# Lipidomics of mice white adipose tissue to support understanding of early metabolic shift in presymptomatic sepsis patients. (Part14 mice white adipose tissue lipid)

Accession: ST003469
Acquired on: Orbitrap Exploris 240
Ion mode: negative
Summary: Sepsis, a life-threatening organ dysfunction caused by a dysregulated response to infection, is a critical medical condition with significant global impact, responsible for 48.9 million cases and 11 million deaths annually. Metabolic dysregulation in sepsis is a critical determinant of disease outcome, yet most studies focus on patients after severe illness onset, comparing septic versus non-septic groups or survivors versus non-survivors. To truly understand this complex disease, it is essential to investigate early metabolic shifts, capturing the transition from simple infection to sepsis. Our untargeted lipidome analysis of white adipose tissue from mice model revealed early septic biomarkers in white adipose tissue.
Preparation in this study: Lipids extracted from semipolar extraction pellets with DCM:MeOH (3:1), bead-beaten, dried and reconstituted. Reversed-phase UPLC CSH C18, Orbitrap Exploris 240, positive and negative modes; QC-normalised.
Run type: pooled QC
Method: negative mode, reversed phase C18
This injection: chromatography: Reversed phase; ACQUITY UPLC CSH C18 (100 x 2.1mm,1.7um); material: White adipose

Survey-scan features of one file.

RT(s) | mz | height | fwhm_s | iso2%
368 | 581.140 | 5.0e5 | 6 | -
369 | 763.560 | 1.3e6 | 6 | -
369 | 317.072 | 7.3e5 | 7 | -
369 | 243.053 | 7.2e5 | 6 | -
369 | 219.557 | 5.3e5 | 7 | -
369 | 219.801 | 4.9e5 | 5 | -
369 | 980.133 | 4.4e5 | 14 | -
369 | 298.047 | 2.2e6 | 7 | -
369 | 299.043 | 1.6e6 | 6 | -
369 | 879.327 | 1.5e6 | 7 | -
369 | 902.216 | 9.7e5 | 7 | -
369 | 945.203 | 9.7e5 | 10 | -
369 | 656.160 | 7.4e5 | 5 | -
369 | 1016.085 | 7.0e5 | 5 | -
369 | 227.022 | 6.6e5 | 6 | -
369 | 227.495 | 5.9e5 | 8 | -
369 | 923.106 | 5.5e5 | 10 | -
369 | 922.105 | 5.4e5 | 9 | -
369 | 219.551 | 5.0e5 | 5 | -
369 | 899.147 | 4.9e5 | 5 | -
369 | 989.207 | 4.4e5 | 8 | -
369 | 961.131 | 4.2e5 | 5 | -
370 | 203.087 | 2.6e6 | 9 | -
370 | 878.127 | 2.4e6 | 4 | -
370 | 931.135 | 1.3e6 | 7 | -
370 | 203.074 | 1.0e6 | 7 | -
370 | 655.158 | 8.2e5 | 7 | -
370 | 992.048 | 7.3e5 | 10 | -
370 | 963.066 | 6.8e5 | 8 | -
370 | 857.204 | 5.3e5 | 5 | -
370 | 874.180 | 4.1e5 | 7 | -
370 | 851.109 | 4.0e5 | 6 | -
370 | 227.490 | 3.1e5 | 7 | -
371 | 994.046 | 1.1e6 | 12 | 72
371 | 803.196 | 9.4e5 | 25 | -
371 | 201.071 | 9.2e5 | 6 | -
371 | 219.307 | 6.0e5 | 7 | -
371 | 898.150 | 8.9e5 | 7 | -
372 | 946.202 | 7.7e5 | 8 | -
372 | 849.112 | 4.2e5 | 8 | -
